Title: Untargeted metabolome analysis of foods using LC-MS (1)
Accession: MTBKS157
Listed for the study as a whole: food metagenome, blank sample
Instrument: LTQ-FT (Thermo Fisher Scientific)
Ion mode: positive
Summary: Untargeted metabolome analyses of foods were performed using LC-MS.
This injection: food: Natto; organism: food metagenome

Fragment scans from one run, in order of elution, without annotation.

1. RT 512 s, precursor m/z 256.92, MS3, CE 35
| m/z | rel. int. |
|---|---|
| 129.0375 | 9 |
| 213.1469 | 6 |
| 230.9797 | 13 |
| 235.3583 | 18 |
| 239.7615 | 100 |
| 241.0501 | 29 |
| 244.3873 | 7 |
| 245.0193 | 9 |
| 246.0947 | 6 |
| 250.4733 | 78 |

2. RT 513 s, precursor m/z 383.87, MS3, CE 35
| m/z | rel. int. |
|---|---|
| 261.1576 | 6 |
| 374.8679 | 100 |

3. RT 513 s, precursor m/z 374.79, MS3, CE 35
| m/z | rel. int. |
|---|---|
| 129.0724 | 22 |
| 147.0369 | 4 |
| 231.1591 | 7 |
| 254.7306 | 26 |
| 261.1867 | 19 |
| 266.4130 | 7 |
| 365.8995 | 100 |
| 368.3863 | 4 |

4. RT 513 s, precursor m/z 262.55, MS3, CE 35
| m/z | rel. int. |
|---|---|
| 129.0958 | 5 |
| 198.6609 | 7 |
| 216.5691 | 4 |
| 231.5903 | 6 |
| 242.8407 | 9 |
| 243.5347 | 52 |
| 247.4907 | 9 |
| 250.9093 | 19 |
| 256.8605 | 100 |

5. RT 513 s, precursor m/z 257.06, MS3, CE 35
| m/z | rel. int. |
|---|---|
| 184.5133 | 14 |
| 190.2018 | 20 |
| 196.0950 | 39 |
| 197.1782 | 9 |
| 216.8576 | 15 |
| 227.1446 | 20 |
| 235.7809 | 11 |
| 247.9946 | 100 |
| 250.7614 | 60 |
| 251.5907 | 21 |

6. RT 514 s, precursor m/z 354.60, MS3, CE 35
| m/z | rel. int. |
|---|---|
| 147.0042 | 15 |
| 240.1525 | 10 |
| 281.6295 | 7 |
| 284.2390 | 31 |
| 290.4187 | 16 |
| 332.1878 | 7 |
| 336.6436 | 12 |
| 337.3962 | 19 |
| 345.6823 | 100 |
| 346.3491 | 73 |

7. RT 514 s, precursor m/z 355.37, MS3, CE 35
| m/z | rel. int. |
|---|---|
| 147.0209 | 9 |
| 240.1911 | 13 |
| 272.8111 | 6 |
| 284.1274 | 12 |
| 290.6417 | 7 |
| 323.3920 | 5 |
| 337.0480 | 22 |
| 346.1153 | 100 |
| 346.8345 | 10 |

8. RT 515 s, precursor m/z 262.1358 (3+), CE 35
| m/z | rel. int. |
|---|---|
| 256.2506 | 100 |

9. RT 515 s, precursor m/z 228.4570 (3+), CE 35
| m/z | rel. int. |
|---|---|
| 190.1185 | 21 |
| 191.0258 | 9 |
| 205.1846 | 22 |
| 206.6601 | 12 |
| 216.9688 | 41 |
| 222.7124 | 100 |
| 269.0823 | 12 |
| 269.8349 | 9 |
| 278.0874 | 53 |
| 278.7916 | 13 |

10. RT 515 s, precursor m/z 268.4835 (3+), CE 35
| m/z | rel. int. |
|---|---|
| 262.5521 | 100 |

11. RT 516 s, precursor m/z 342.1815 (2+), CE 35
| m/z | rel. int. |
|---|---|
| 275.5508 | 5 |
| 284.7086 | 17 |
| 324.5661 | 14 |
| 330.3664 | 6 |
| 333.3864 | 100 |
| 334.3174 | 5 |
| 335.4315 | 5 |
| 409.2500 | 9 |
| 537.3174 | 14 |
| 555.3339 | 13 |

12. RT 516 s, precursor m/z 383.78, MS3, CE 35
| m/z | rel. int. |
|---|---|
| 374.8109 | 100 |

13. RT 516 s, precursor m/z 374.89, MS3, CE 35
| m/z | rel. int. |
|---|---|
| 169.0121 | 8 |
| 242.9991 | 8 |
| 252.2277 | 9 |
| 254.5834 | 24 |
| 261.3256 | 33 |
| 262.2902 | 7 |
| 321.6500 | 8 |
| 335.6228 | 7 |
| 362.3907 | 15 |
| 365.9966 | 100 |

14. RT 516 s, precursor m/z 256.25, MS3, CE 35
| m/z | rel. int. |
|---|---|
| 129.0619 | 8 |
| 175.9006 | 6 |
| 213.1766 | 11 |
| 230.8991 | 9 |
| 235.3227 | 16 |
| 239.7607 | 100 |
| 241.0687 | 32 |
| 244.4562 | 16 |
| 245.3906 | 6 |
| 250.4264 | 57 |

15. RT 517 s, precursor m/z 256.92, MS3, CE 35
| m/z | rel. int. |
|---|---|
| 129.0681 | 9 |
| 199.5925 | 7 |
| 230.9407 | 12 |
| 231.6903 | 6 |
| 235.2605 | 17 |
| 239.7702 | 100 |
| 241.0125 | 26 |
| 244.8901 | 20 |
| 246.3265 | 6 |
| 250.5393 | 96 |

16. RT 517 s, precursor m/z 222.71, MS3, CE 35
| m/z | rel. int. |
|---|---|
| 182.2797 | 19 |
| 190.2815 | 19 |
| 195.9262 | 11 |
| 196.6219 | 14 |
| 201.5551 | 8 |
| 205.1850 | 10 |
| 207.4273 | 10 |
| 210.4709 | 8 |
| 211.1656 | 20 |
| 216.7603 | 100 |

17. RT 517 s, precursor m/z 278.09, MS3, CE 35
| m/z | rel. int. |
|---|---|
| 129.9860 | 15 |
| 146.9676 | 24 |
| 212.2128 | 6 |
| 213.6072 | 19 |
| 220.6833 | 21 |
| 255.5062 | 15 |
| 256.2936 | 10 |
| 269.1407 | 36 |
| 269.7438 | 100 |
| 272.3849 | 6 |

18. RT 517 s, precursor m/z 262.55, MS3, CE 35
| m/z | rel. int. |
|---|---|
| 184.6342 | 4 |
| 198.6862 | 11 |
| 222.3619 | 5 |
| 231.5618 | 6 |
| 243.4862 | 88 |
| 247.5812 | 6 |
| 250.9986 | 17 |
| 256.8549 | 100 |

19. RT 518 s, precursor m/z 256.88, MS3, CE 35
| m/z | rel. int. |
|---|---|
| 146.9872 | 12 |
| 190.1841 | 26 |
| 195.6250 | 11 |
| 240.9837 | 15 |
| 245.0508 | 20 |
| 247.1448 | 10 |
| 248.0567 | 25 |
| 250.1461 | 23 |
| 250.9297 | 100 |
| 251.6271 | 16 |

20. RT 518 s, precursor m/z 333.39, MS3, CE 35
| m/z | rel. int. |
|---|---|
| 239.1277 | 6 |
| 240.1494 | 10 |
| 267.3695 | 7 |
| 269.0797 | 4 |
| 275.6899 | 14 |
| 315.8331 | 22 |
| 324.6000 | 100 |
| 325.3474 | 11 |

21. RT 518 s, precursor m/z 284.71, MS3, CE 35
| m/z | rel. int. |
|---|---|
| 146.9954 | 5 |
| 202.6115 | 4 |
| 239.9225 | 7 |
| 256.9900 | 7 |
| 258.1614 | 9 |
| 266.9343 | 8 |
| 267.8428 | 7 |
| 275.7935 | 100 |
| 276.7629 | 7 |

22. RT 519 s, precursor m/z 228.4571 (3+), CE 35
| m/z | rel. int. |
|---|---|
| 190.1619 | 18 |
| 191.1482 | 11 |
| 205.1465 | 21 |
| 206.6532 | 9 |
| 216.8220 | 42 |
| 222.7507 | 100 |
| 269.0183 | 10 |
| 269.6389 | 9 |
| 278.2136 | 57 |
| 333.8889 | 8 |

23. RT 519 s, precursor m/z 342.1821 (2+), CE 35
| m/z | rel. int. |
|---|---|
| 275.4416 | 6 |
| 284.8336 | 27 |
| 324.6404 | 17 |
| 325.3493 | 6 |
| 333.4011 | 100 |
| 334.3608 | 5 |
| 409.2797 | 12 |
| 537.3436 | 12 |
| 538.4097 | 5 |
| 555.3015 | 20 |

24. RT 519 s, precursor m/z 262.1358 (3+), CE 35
| m/z | rel. int. |
|---|---|
| 256.2739 | 100 |

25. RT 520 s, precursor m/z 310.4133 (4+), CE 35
| m/z | rel. int. |
|---|---|
| 298.1035 | 6 |
| 298.7891 | 7 |
| 301.2485 | 6 |
| 301.8873 | 9 |
| 304.1995 | 100 |
| 355.6922 | 21 |
| 364.9530 | 5 |
| 378.7253 | 9 |
| 384.8645 | 39 |
| 388.2231 | 56 |

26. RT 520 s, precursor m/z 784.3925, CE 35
| m/z | rel. int. |
|---|---|
| 270.2433 | 4 |
| 398.4016 | 7 |
| 488.3779 | 8 |
| 506.4920 | 6 |
| 526.4247 | 15 |
| 620.6080 | 6 |
| 638.4722 | 9 |
| 656.5261 | 6 |
| 748.4268 | 13 |
| 766.5296 | 100 |

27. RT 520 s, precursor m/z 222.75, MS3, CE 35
| m/z | rel. int. |
|---|---|
| 83.9506 | 6 |
| 147.0341 | 5 |
| 182.1779 | 10 |
| 190.2278 | 4 |
| 195.9640 | 20 |
| 196.5829 | 13 |
| 206.9597 | 4 |
| 211.0861 | 30 |
| 213.4804 | 4 |
| 216.8151 | 100 |

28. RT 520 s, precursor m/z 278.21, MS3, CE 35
| m/z | rel. int. |
|---|---|
| 110.0950 | 6 |
| 130.0974 | 6 |
| 146.9314 | 8 |
| 148.0935 | 8 |
| 220.6842 | 19 |
| 255.4262 | 6 |
| 256.3545 | 7 |
| 269.4844 | 100 |
| 270.2052 | 16 |
| 272.3782 | 7 |

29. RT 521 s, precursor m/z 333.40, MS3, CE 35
| m/z | rel. int. |
|---|---|
| 129.0777 | 9 |
| 239.1955 | 5 |
| 240.0842 | 5 |
| 267.4462 | 4 |
| 275.9577 | 12 |
| 284.7123 | 5 |
| 316.2713 | 9 |
| 324.6054 | 100 |
| 325.3700 | 20 |

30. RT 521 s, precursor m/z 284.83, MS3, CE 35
| m/z | rel. int. |
|---|---|
| 84.1114 | 6 |
| 220.4920 | 4 |
| 238.9383 | 5 |
| 240.0914 | 7 |
| 258.1247 | 6 |
| 259.3277 | 7 |
| 267.0843 | 13 |
| 275.6696 | 100 |
| 276.3629 | 43 |

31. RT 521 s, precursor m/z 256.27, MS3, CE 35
| m/z | rel. int. |
|---|---|
| 129.0634 | 11 |
| 199.6239 | 9 |
| 213.1711 | 9 |
| 230.9860 | 19 |
| 235.2202 | 11 |
| 239.7135 | 100 |
| 240.9960 | 37 |
| 244.4862 | 15 |
| 246.6279 | 6 |
| 250.4913 | 63 |

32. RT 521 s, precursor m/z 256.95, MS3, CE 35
| m/z | rel. int. |
|---|---|
| 128.9899 | 11 |
| 147.1492 | 6 |
| 195.0562 | 6 |
| 199.5363 | 10 |
| 231.2713 | 7 |
| 235.3113 | 9 |
| 239.7437 | 100 |
| 241.0276 | 30 |
| 244.6721 | 16 |
| 250.5460 | 76 |

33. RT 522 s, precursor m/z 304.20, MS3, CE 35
| m/z | rel. int. |
|---|---|
| 198.1089 | 12 |
| 239.6466 | 7 |
| 253.7041 | 22 |
| 271.5824 | 8 |
| 275.3155 | 33 |
| 286.2249 | 13 |
| 289.3841 | 8 |
| 292.4902 | 31 |
| 297.7137 | 15 |
| 298.4476 | 100 |

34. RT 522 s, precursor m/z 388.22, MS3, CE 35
| m/z | rel. int. |
|---|---|
| 275.5843 | 15 |
| 285.0872 | 21 |
| 345.5016 | 7 |
| 367.1210 | 5 |
| 368.5464 | 7 |
| 372.0658 | 47 |
| 372.7687 | 5 |
| 376.3154 | 80 |
| 378.1825 | 100 |
| 382.1419 | 97 |

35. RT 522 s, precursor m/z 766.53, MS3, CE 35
| m/z | rel. int. |
|---|---|
| 270.2046 | 6 |
| 380.3638 | 7 |
| 398.4130 | 9 |
| 488.3535 | 35 |
| 506.3632 | 18 |
| 508.3949 | 6 |
| 563.3177 | 10 |
| 620.5209 | 25 |
| 638.2822 | 32 |
| 748.4358 | 100 |

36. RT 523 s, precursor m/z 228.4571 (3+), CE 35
| m/z | rel. int. |
|---|---|
| 190.1832 | 14 |
| 191.1293 | 10 |
| 205.0704 | 17 |
| 206.7148 | 10 |
| 216.8534 | 41 |
| 222.7451 | 100 |
| 258.1927 | 9 |
| 269.0756 | 11 |
| 269.8397 | 9 |
| 278.2140 | 54 |

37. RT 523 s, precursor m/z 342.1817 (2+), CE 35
| m/z | rel. int. |
|---|---|
| 275.5410 | 7 |
| 278.0685 | 4 |
| 284.8388 | 20 |
| 324.6602 | 19 |
| 333.4208 | 100 |
| 334.3272 | 5 |
| 409.2932 | 9 |
| 537.3674 | 14 |
| 555.3442 | 16 |

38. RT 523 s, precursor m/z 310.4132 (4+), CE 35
| m/z | rel. int. |
|---|---|
| 288.7370 | 4 |
| 294.7884 | 4 |
| 298.5145 | 12 |
| 301.6689 | 16 |
| 304.2199 | 100 |
| 355.7359 | 15 |
| 371.0602 | 4 |
| 378.7968 | 10 |
| 384.7731 | 45 |
| 388.1918 | 68 |

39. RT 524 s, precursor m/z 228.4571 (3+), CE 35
| m/z | rel. int. |
|---|---|
| 190.2176 | 13 |
| 191.1411 | 10 |
| 205.2077 | 18 |
| 206.7312 | 8 |
| 216.9078 | 31 |
| 222.7362 | 100 |
| 269.3166 | 13 |
| 278.0864 | 35 |
| 278.8364 | 8 |
| 333.8625 | 7 |

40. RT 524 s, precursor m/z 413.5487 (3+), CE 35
| m/z | rel. int. |
|---|---|
| 401.9923 | 100 |
| 404.2523 | 23 |
| 405.0503 | 16 |
| 407.8190 | 44 |
| 473.9949 | 15 |
| 482.9319 | 45 |
| 546.8524 | 28 |
| 547.5158 | 54 |
| 556.1514 | 91 |
| 671.5596 | 22 |

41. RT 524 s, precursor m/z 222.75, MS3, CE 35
| m/z | rel. int. |
|---|---|
| 83.9637 | 6 |
| 129.0119 | 5 |
| 182.3218 | 18 |
| 190.1824 | 14 |
| 196.1745 | 45 |
| 202.4257 | 15 |
| 204.8389 | 6 |
| 206.7807 | 10 |
| 211.1106 | 33 |
| 216.8447 | 100 |

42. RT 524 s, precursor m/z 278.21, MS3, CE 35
| m/z | rel. int. |
|---|---|
| 129.9650 | 13 |
| 146.9865 | 19 |
| 205.1658 | 7 |
| 214.0341 | 6 |
| 220.6478 | 17 |
| 229.3042 | 6 |
| 255.3884 | 17 |
| 260.5595 | 4 |
| 269.4218 | 100 |
| 270.1744 | 16 |

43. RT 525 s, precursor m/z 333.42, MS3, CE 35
| m/z | rel. int. |
|---|---|
| 128.9827 | 7 |
| 240.2275 | 9 |
| 257.3023 | 5 |
| 275.6202 | 16 |
| 276.2943 | 5 |
| 284.9539 | 5 |
| 315.7081 | 12 |
| 324.5764 | 100 |
| 325.3232 | 19 |

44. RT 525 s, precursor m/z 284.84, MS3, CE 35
| m/z | rel. int. |
|---|---|
| 129.0347 | 11 |
| 211.6821 | 7 |
| 258.2891 | 8 |
| 263.7713 | 9 |
| 267.3268 | 10 |
| 275.6837 | 100 |
| 276.6911 | 7 |

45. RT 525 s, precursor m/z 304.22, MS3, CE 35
| m/z | rel. int. |
|---|---|
| 198.1909 | 14 |
| 239.5522 | 5 |
| 240.8275 | 8 |
| 253.8494 | 14 |
| 292.1801 | 17 |
| 293.0004 | 5 |
| 298.3932 | 100 |

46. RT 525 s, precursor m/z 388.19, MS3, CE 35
| m/z | rel. int. |
|---|---|
| 276.2731 | 10 |
| 284.7470 | 13 |
| 310.5983 | 10 |
| 342.1558 | 11 |
| 372.1627 | 35 |
| 372.7816 | 16 |
| 376.0774 | 40 |
| 376.8590 | 24 |
| 378.1426 | 100 |
| 382.0659 | 56 |

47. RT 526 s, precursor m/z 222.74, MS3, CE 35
| m/z | rel. int. |
|---|---|
| 83.8882 | 7 |
| 147.1640 | 9 |
| 182.2756 | 23 |
| 189.1725 | 5 |
| 190.0451 | 8 |
| 196.2639 | 29 |
| 205.3919 | 6 |
| 211.0508 | 20 |
| 216.9578 | 100 |
| 217.6714 | 9 |

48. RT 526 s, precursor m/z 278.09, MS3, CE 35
| m/z | rel. int. |
|---|---|
| 130.1417 | 14 |
| 147.1606 | 25 |
| 205.5528 | 7 |
| 213.6061 | 9 |
| 220.6075 | 55 |
| 255.6539 | 14 |
| 256.2818 | 10 |
| 260.8342 | 19 |
| 269.1342 | 69 |
| 269.7769 | 100 |

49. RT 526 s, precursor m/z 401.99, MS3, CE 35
| m/z | rel. int. |
|---|---|
| 267.2355 | 24 |
| 324.5888 | 39 |
| 359.1006 | 16 |
| 384.5410 | 16 |
| 386.3281 | 20 |
| 390.3492 | 100 |
| 391.0526 | 17 |
| 391.9842 | 35 |
| 395.7653 | 54 |
| 396.4450 | 73 |

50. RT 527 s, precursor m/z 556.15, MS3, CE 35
| m/z | rel. int. |
|---|---|
| 392.9964 | 15 |
| 440.3710 | 55 |
| 461.8866 | 10 |
| 474.0395 | 20 |
| 482.9204 | 43 |
| 491.9431 | 11 |
| 525.9982 | 13 |
| 538.6179 | 33 |
| 546.8028 | 64 |
| 547.5053 | 100 |

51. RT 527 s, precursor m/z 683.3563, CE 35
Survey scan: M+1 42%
| m/z | rel. int. |
|---|---|
| 266.1490 | 4 |
| 412.1957 | 6 |
| 440.2714 | 20 |
| 537.2314 | 16 |
| 538.4705 | 6 |
| 555.3286 | 100 |
| 568.4286 | 30 |
| 648.4313 | 7 |
| 665.4401 | 64 |
| 666.4502 | 37 |

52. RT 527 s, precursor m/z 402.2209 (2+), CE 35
| m/z | rel. int. |
|---|---|
| 337.7139 | 6 |
| 355.9445 | 19 |
| 364.8038 | 15 |
| 375.6704 | 6 |
| 376.3686 | 6 |
| 384.6314 | 12 |
| 390.3156 | 6 |
| 393.4372 | 100 |
| 460.4038 | 14 |
| 588.4576 | 22 |

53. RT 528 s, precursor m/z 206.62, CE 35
| m/z | rel. int. |
|---|---|
| 83.9269 | 21 |
| 110.0665 | 11 |
| 129.0433 | 30 |
| 129.9965 | 8 |
| 137.9317 | 6 |
| 147.1238 | 18 |
| 180.0898 | 35 |
| 189.0831 | 100 |
| 194.9964 | 4 |
| 197.9800 | 43 |

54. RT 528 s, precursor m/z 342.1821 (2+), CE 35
| m/z | rel. int. |
|---|---|
| 284.8517 | 23 |
| 324.6006 | 15 |
| 325.4661 | 6 |
| 333.4507 | 100 |
| 334.3569 | 11 |
| 409.2771 | 10 |
| 537.3317 | 12 |
| 538.3367 | 5 |
| 555.3692 | 13 |

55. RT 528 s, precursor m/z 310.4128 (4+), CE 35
| m/z | rel. int. |
|---|---|
| 298.5380 | 14 |
| 301.5204 | 19 |
| 304.2184 | 100 |
| 355.7692 | 30 |
| 371.0783 | 8 |
| 378.4730 | 9 |
| 379.1468 | 7 |
| 382.1858 | 7 |
| 384.7433 | 57 |
| 388.2094 | 71 |

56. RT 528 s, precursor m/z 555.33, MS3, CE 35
| m/z | rel. int. |
|---|---|
| 272.1778 | 29 |
| 284.2300 | 20 |
| 392.2778 | 9 |
| 409.3770 | 67 |
| 423.2540 | 11 |
| 426.9584 | 9 |
| 440.4041 | 100 |
| 520.4632 | 11 |
| 537.4041 | 59 |
| 538.3076 | 90 |

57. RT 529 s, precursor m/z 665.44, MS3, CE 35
| m/z | rel. int. |
|---|---|
| 391.0522 | 12 |
| 519.2336 | 13 |
| 537.3813 | 100 |
| 538.2425 | 22 |
| 550.3765 | 25 |
| 622.5137 | 11 |
| 630.4315 | 15 |
| 647.4311 | 26 |
| 648.4189 | 79 |
| 649.4269 | 12 |

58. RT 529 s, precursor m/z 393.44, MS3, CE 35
| m/z | rel. int. |
|---|---|
| 346.9521 | 7 |
| 347.8621 | 5 |
| 355.8057 | 100 |
| 356.5237 | 21 |
| 375.2337 | 10 |
| 376.2065 | 7 |
| 384.6205 | 78 |
| 385.4059 | 11 |

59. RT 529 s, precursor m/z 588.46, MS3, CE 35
| m/z | rel. int. |
|---|---|
| 275.1730 | 29 |
| 314.3255 | 42 |
| 403.2655 | 75 |
| 424.3837 | 100 |
| 425.4174 | 27 |
| 442.5286 | 48 |
| 460.2256 | 89 |
| 553.1844 | 34 |
| 570.4066 | 49 |
| 571.2966 | 98 |

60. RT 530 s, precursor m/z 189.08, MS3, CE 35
| m/z | rel. int. |
|---|---|
| 83.8584 | 8 |
| 129.0220 | 19 |
| 171.1465 | 10 |
| 175.1453 | 16 |
| 180.0663 | 100 |
| 180.6702 | 13 |
